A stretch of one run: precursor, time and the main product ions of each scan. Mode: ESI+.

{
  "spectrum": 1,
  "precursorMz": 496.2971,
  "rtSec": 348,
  "peaks": {"125.0943": 18,"169.0965": 17,"184.0558": 17,"195.1112": 17,"196.1412": 19,"255.1007": 17,"283.1516": 20,"305.6664": 18,"346.6780": 22,"351.1828": 18,"383.1705": 19,"397.2461": 21,"415.7510": 17,"416.2627": 31,"417.7619": 18,"439.7590": 35,"440.7704": 20,"454.7354": 18,"474.9846": 17,"482.3167": 18,"482.8040": 18,"496.2944": 100}
}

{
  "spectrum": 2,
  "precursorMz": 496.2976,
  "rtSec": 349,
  "peaks": {"134.0943": 11,"226.9456": 10,"227.1360": 5,"267.1740": 7,"298.1175": 5,"311.0453": 5,"368.3599": 5,"368.7115": 5,"380.2123": 7,"404.7461": 5,"408.4865": 5,"415.7534": 14,"418.7469": 10,"439.7536": 25,"440.2545": 8,"440.7539": 8,"454.2901": 5,"482.3015": 5,"492.7637": 5,"493.2718": 7,"493.7786": 7,"496.2960": 100}
}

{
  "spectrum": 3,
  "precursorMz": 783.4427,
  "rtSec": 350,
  "peaks": {"97.0704": 6,"182.1211": 6,"208.0376": 6,"239.0660": 6,"407.0397": 7,"418.7272": 6,"454.1714": 7,"490.2486": 7,"504.1838": 6,"504.2811": 100,"504.3402": 7,"504.7804": 96,"505.2797": 34,"505.7837": 15,"505.8195": 9,"506.2687": 6,"507.2823": 7,"512.2531": 8,"525.7676": 6,"546.1886": 6,"580.2791": 8,"763.4037": 7}
}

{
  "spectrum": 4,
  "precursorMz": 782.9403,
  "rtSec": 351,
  "peaks": {"257.1523": 5,"333.1968": 5,"394.1890": 4,"398.1823": 7,"426.2795": 4,"475.4321": 4,"490.2224": 6,"502.7952": 5,"503.2684": 4,"504.2767": 100,"504.7781": 69,"505.2792": 29,"505.7840": 7,"506.2758": 10,"509.2766": 4,"512.7778": 5,"513.2724": 8,"580.1117": 4,"591.4028": 5,"604.2793": 4,"684.8152": 4,"780.5358": 5}
}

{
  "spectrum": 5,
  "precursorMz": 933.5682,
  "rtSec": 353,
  "peaks": {"281.1000": 11,"282.1023": 5,"296.1216": 4,"322.1245": 5,"324.1448": 18,"328.1168": 5,"336.1423": 27,"337.1439": 10,"338.1598": 4,"378.1489": 5,"408.1623": 62,"409.1647": 20,"410.1762": 6,"411.1458": 10,"441.1648": 4,"464.1884": 29,"465.1906": 7,"504.2780": 4,"562.2975": 5,"580.3091": 100,"581.3143": 44,"582.3117": 10}
}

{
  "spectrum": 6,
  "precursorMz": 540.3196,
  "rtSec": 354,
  "peaks": {"167.1459": 8,"180.1014": 10,"226.1062": 52,"227.1081": 9,"300.1378": 14,"302.1629": 11,"303.1606": 11,"320.2231": 6,"340.1732": 40,"341.1784": 7,"342.1805": 6,"412.1959": 62,"413.1975": 17,"414.2079": 7,"504.2771": 9,"504.7767": 12,"507.2873": 19,"507.7805": 9,"515.2592": 6,"515.7721": 7,"524.3228": 19,"540.3162": 100}
}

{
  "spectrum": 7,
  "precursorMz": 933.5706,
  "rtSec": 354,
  "peaks": {"222.0714": 4,"281.0998": 11,"296.1212": 5,"308.1425": 3,"322.1255": 12,"324.1410": 21,"325.1440": 4,"336.1402": 26,"337.1451": 5,"351.1290": 7,"379.1652": 3,"392.1627": 6,"394.1470": 3,"408.1625": 90,"409.1668": 23,"410.1704": 5,"464.1874": 23,"465.1917": 5,"466.1911": 4,"580.3093": 100,"581.3112": 38,"582.3138": 9}
}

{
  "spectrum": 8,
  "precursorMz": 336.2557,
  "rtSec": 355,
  "peaks": {"95.0863": 3,"120.0746": 3,"128.0711": 17,"129.0768": 3,"130.0845": 9,"135.1155": 3,"136.0866": 3,"190.0511": 3,"193.0149": 3,"207.1753": 4,"208.0310": 3,"208.1838": 3,"215.1039": 3,"224.0843": 3,"238.0432": 5,"244.0397": 5,"256.0647": 3,"257.0306": 3,"279.1568": 3,"280.2286": 3,"282.0574": 3,"336.2529": 100}
}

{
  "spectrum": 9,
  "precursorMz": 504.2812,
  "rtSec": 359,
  "peaks": {"97.0645": 2,"166.1210": 1,"244.1299": 1,"281.1805": 1,"325.1729": 1,"325.6731": 1,"341.1390": 1,"347.1793": 1,"373.1891": 1,"373.6842": 1,"373.6901": 1,"375.1781": 1,"383.2155": 2,"387.1699": 1,"438.7321": 2,"439.2314": 1,"439.7487": 1,"496.2917": 1,"496.7942": 1,"497.2816": 3,"497.7791": 1,"504.2793": 100}
}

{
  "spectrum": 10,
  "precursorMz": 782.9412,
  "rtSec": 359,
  "peaks": {"504.2782": 100,"504.7784": 50,"505.2795": 28,"505.7795": 7,"506.2751": 4,"506.7771": 3,"512.2573": 3}
}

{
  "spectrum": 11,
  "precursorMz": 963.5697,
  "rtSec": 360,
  "peaks": {"134.0958": 23,"190.0846": 10,"205.1345": 15,"227.1398": 15,"233.1278": 47,"244.1336": 16,"267.1686": 70,"281.1855": 100,"298.2124": 24,"303.1710": 35,"370.2343": 23,"388.2231": 33,"401.2730": 14,"422.2633": 16,"459.2921": 14,"479.2898": 10,"497.3344": 16,"554.3491": 25,"592.3679": 31,"667.4412": 16,"951.5889": 19,"963.5715": 49}
}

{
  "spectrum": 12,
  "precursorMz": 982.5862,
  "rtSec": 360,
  "peaks": {"134.0951": 11,"233.1272": 12,"281.1872": 24,"388.2198": 17,"408.1628": 11,"464.1808": 14,"469.2287": 14,"496.2852": 14,"504.2779": 100,"504.7775": 45,"505.2774": 13,"602.2977": 12,"672.3957": 11,"896.5392": 13,"969.5959": 39,"970.6029": 17,"971.5990": 10,"977.5653": 17,"978.5703": 61,"979.5715": 38,"980.5751": 11,"982.5773": 75}
}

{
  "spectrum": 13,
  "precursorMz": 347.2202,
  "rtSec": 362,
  "peaks": {"124.0726": 5,"141.0750": 5,"171.1164": 4,"205.1646": 5,"215.8347": 4,"233.0969": 5,"239.0939": 7,"247.1344": 4,"249.1441": 4,"253.9770": 4,"259.1158": 5,"259.2024": 4,"269.0776": 5,"299.1359": 6,"312.0645": 4,"317.2118": 5,"322.0618": 5,"330.0799": 5,"345.2073": 6,"345.3531": 5,"347.2198": 100}
}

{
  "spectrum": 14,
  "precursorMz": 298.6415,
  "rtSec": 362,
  "peaks": {"97.0647": 9,"124.9905": 17,"129.0269": 9,"142.9979": 12,"159.0130": 9,"169.0554": 10,"172.0258": 9,"208.0445": 10,"210.0462": 10,"226.0440": 9,"228.0511": 14,"235.0793": 10,"238.0379": 100,"239.0410": 11,"240.0520": 11,"256.0485": 53,"256.0811": 12,"261.0975": 18,"269.1331": 9,"274.0520": 9,"276.0535": 10,"294.0648": 23}
}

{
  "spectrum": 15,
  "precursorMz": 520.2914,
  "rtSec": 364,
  "peaks": {"126.0959": 6,"176.0704": 5,"194.0758": 6,"267.1579": 5,"281.1039": 5,"308.1480": 7,"316.1870": 8,"324.1427": 6,"350.1492": 5,"380.1675": 6,"390.6877": 5,"406.1466": 7,"430.2509": 9,"448.2682": 7,"486.9536": 5,"490.2400": 4,"497.2831": 29,"497.7809": 21,"499.2311": 5,"515.2650": 5,"518.2706": 4,"520.2856": 100}
}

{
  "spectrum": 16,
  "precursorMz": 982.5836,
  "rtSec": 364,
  "peaks": {"267.1699": 6,"281.1815": 10,"303.1709": 4,"388.2246": 5,"422.2675": 4,"451.2878": 5,"496.2896": 12,"496.7820": 6,"497.2831": 8,"497.7855": 5,"498.2710": 4,"504.2797": 100,"504.7793": 27,"592.3779": 6,"969.5931": 24,"970.6025": 9,"977.5637": 4,"977.5911": 3,"978.5684": 27,"979.5714": 14,"980.5826": 5,"982.5869": 4}
}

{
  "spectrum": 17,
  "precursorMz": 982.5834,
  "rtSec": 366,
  "peaks": {"233.1282": 6,"281.1867": 8,"298.2114": 7,"303.1693": 5,"370.2331": 4,"388.2263": 5,"496.2865": 11,"496.7893": 7,"497.2793": 8,"497.7799": 5,"504.2772": 100,"504.7768": 34,"505.2796": 6,"513.7747": 5,"672.3914": 5,"727.3561": 5,"969.6004": 27,"970.6072": 12,"971.6017": 4,"977.5693": 5,"978.5740": 19,"979.5663": 15}
}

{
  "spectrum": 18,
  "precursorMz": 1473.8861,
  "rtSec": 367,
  "peaks": {"430.1508": 5,"497.2939": 5,"503.7550": 5,"504.2784": 96,"504.7801": 100,"505.2787": 20,"505.7767": 5,"506.2750": 10,"506.7838": 8,"512.2773": 6,"512.7626": 6,"519.5522": 5,"555.2358": 6,"971.6163": 8,"986.5870": 5,"987.8190": 5,"988.5709": 19,"989.0811": 13,"989.1643": 6,"990.0629": 5,"992.5916": 8,"993.5824": 6}
}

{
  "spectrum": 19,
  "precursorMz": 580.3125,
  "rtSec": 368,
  "peaks": {"209.0767": 3,"212.0291": 2,"222.0732": 5,"278.0984": 3,"281.0994": 10,"322.1272": 5,"324.1421": 17,"325.1450": 3,"336.1421": 9,"351.1300": 3,"380.1669": 5,"392.1671": 11,"393.1720": 3,"408.1638": 100,"409.1676": 20,"410.1707": 6,"441.1611": 10,"442.1643": 3,"464.1905": 17,"465.1910": 6,"562.2963": 2,"580.3093": 41}
}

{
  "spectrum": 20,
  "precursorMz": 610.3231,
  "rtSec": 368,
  "peaks": {"158.9677": 9,"225.0689": 9,"261.1059": 10,"281.0999": 44,"282.1035": 9,"308.1417": 11,"322.1243": 18,"323.1233": 8,"324.1437": 13,"325.1426": 14,"336.1437": 28,"351.1379": 9,"360.2194": 11,"380.1619": 11,"408.1635": 100,"409.1703": 41,"410.1802": 15,"441.1599": 35,"456.1797": 10,"457.1888": 11,"464.1897": 9,"564.3138": 13}
}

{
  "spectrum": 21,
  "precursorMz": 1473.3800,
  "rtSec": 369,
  "peaks": {"497.7691": 6,"504.1796": 11,"504.2771": 100,"504.7804": 74,"504.9231": 7,"505.2780": 24,"505.7790": 8,"506.2682": 11,"506.7944": 13,"508.7842": 12,"512.2625": 13,"846.2435": 9,"872.4633": 6,"963.4436": 7,"969.5880": 8,"977.5638": 7,"988.5803": 11,"989.0808": 11,"989.5701": 18,"990.0691": 13,"991.6024": 15,"992.5741": 11}
}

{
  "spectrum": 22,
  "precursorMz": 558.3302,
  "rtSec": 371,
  "peaks": {"167.1438": 3,"180.1025": 4,"226.1075": 18,"292.2253": 5,"300.1442": 5,"302.1596": 12,"308.1478": 4,"320.2217": 3,"340.1763": 10,"341.1777": 3,"376.2108": 7,"412.1964": 100,"413.2014": 24,"414.2011": 4,"490.2800": 8,"506.3098": 6,"524.3224": 64,"525.3260": 24,"526.3265": 4,"540.3157": 23,"541.3195": 10,"558.3228": 7}
}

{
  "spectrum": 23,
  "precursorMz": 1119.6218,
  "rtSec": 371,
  "peaks": {"336.1447": 7,"396.0244": 4,"408.1629": 19,"409.1626": 6,"490.2780": 9,"493.2763": 4,"562.2986": 100,"563.3016": 24,"564.3067": 13,"578.2596": 5,"580.3083": 17,"581.3214": 8,"584.2706": 4,"808.7668": 4,"921.4717": 5,"991.5698": 6,"993.5696": 4,"1007.5457": 4,"1008.5612": 4,"1029.5221": 5,"1075.5369": 9,"1119.6205": 5}
}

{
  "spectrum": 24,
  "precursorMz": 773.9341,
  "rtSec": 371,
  "peaks": {"100.1138": 2,"249.1375": 2,"281.1880": 2,"334.1746": 2,"386.6851": 2,"453.2456": 2,"470.7391": 2,"492.6797": 2,"495.2986": 2,"496.2931": 2,"496.7914": 5,"497.2747": 9,"504.2789": 100,"504.4576": 2,"504.7782": 61,"504.9125": 2,"505.2806": 12,"505.3472": 3,"505.7823": 6,"506.2791": 8,"506.7808": 3,"708.8242": 2}
}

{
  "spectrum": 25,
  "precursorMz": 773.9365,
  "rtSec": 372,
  "peaks": {"378.1959": 3,"430.1546": 3,"461.2309": 4,"468.9742": 3,"470.2509": 3,"495.7794": 3,"495.9540": 3,"496.2849": 5,"496.7891": 4,"497.2533": 4,"497.2906": 3,"504.1686": 3,"504.2780": 100,"504.3480": 3,"504.7795": 71,"505.2771": 18,"505.7801": 7,"506.2747": 11,"506.7793": 3,"507.2824": 3,"564.2687": 4,"565.2692": 3}
}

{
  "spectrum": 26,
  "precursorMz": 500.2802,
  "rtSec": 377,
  "peaks": {"212.1686": 18,"298.1379": 15,"334.1769": 25,"334.6803": 23,"339.1995": 16,"346.1889": 15,"348.1860": 25,"375.1751": 17,"383.7199": 19,"420.2800": 15,"438.7328": 16,"439.2280": 16,"480.3000": 39,"481.2950": 28,"490.7727": 23,"496.3109": 16,"497.2687": 69,"497.5065": 16,"497.7711": 100,"498.2714": 56,"498.7704": 20,"500.2787": 72}
}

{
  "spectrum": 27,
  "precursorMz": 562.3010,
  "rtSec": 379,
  "peaks": {"194.0781": 11,"279.1524": 9,"308.1443": 17,"322.1221": 9,"336.1400": 31,"337.1412": 9,"360.2094": 25,"376.2070": 30,"377.2163": 11,"378.2266": 16,"380.1667": 12,"408.1588": 16,"409.1630": 11,"413.2036": 9,"474.2764": 16,"490.2778": 32,"491.2866": 9,"492.2931": 14,"493.2951": 16,"525.3273": 15,"541.3217": 8,"562.2974": 100}
}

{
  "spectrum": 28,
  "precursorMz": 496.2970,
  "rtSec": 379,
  "peaks": {"100.1117": 30,"283.8787": 14,"302.6844": 14,"306.6832": 25,"317.6665": 15,"324.1182": 15,"340.2119": 16,"341.2148": 14,"348.1807": 19,"348.6761": 14,"359.2148": 14,"383.2148": 39,"383.7242": 16,"415.7575": 20,"416.2602": 28,"416.7498": 20,"439.7496": 33,"440.2533": 14,"480.2882": 17,"489.7854": 15,"493.7885": 22,"496.2920": 100}
}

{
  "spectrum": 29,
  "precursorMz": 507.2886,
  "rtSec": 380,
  "peaks": {"100.1113": 3,"134.0962": 4,"197.1011": 3,"207.1169": 3,"240.1039": 4,"253.1904": 4,"264.0759": 3,"312.1622": 3,"318.1405": 3,"325.1703": 4,"348.1654": 4,"348.1935": 3,"390.2073": 5,"439.2264": 5,"440.7409": 3,"496.2965": 5,"497.7839": 6,"504.2780": 100,"504.7800": 53,"505.2821": 25,"505.7740": 8,"507.2865": 32}
}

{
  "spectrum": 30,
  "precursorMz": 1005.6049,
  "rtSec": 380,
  "peaks": {"92.8713": 10,"333.0292": 11,"567.3345": 11,"581.3159": 10,"618.2284": 10,"642.1804": 14,"671.3287": 11,"716.3414": 12,"720.8070": 10,"725.3723": 10,"759.4924": 14,"764.7893": 12,"799.0203": 12,"854.4140": 13,"878.2859": 11,"892.4399": 10,"922.9366": 12,"939.9507": 10,"958.2351": 11,"978.3260": 10,"1003.3292": 13,"1005.5929": 100}
}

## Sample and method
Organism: Cyanobacteria
MS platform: maXis
Study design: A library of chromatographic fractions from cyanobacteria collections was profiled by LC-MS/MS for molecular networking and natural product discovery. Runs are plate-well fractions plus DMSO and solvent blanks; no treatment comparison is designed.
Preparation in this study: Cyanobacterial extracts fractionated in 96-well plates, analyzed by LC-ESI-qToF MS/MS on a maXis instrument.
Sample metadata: method: LC-ESI-qToF MS/MS, maXis
Study: Cyanobacteria
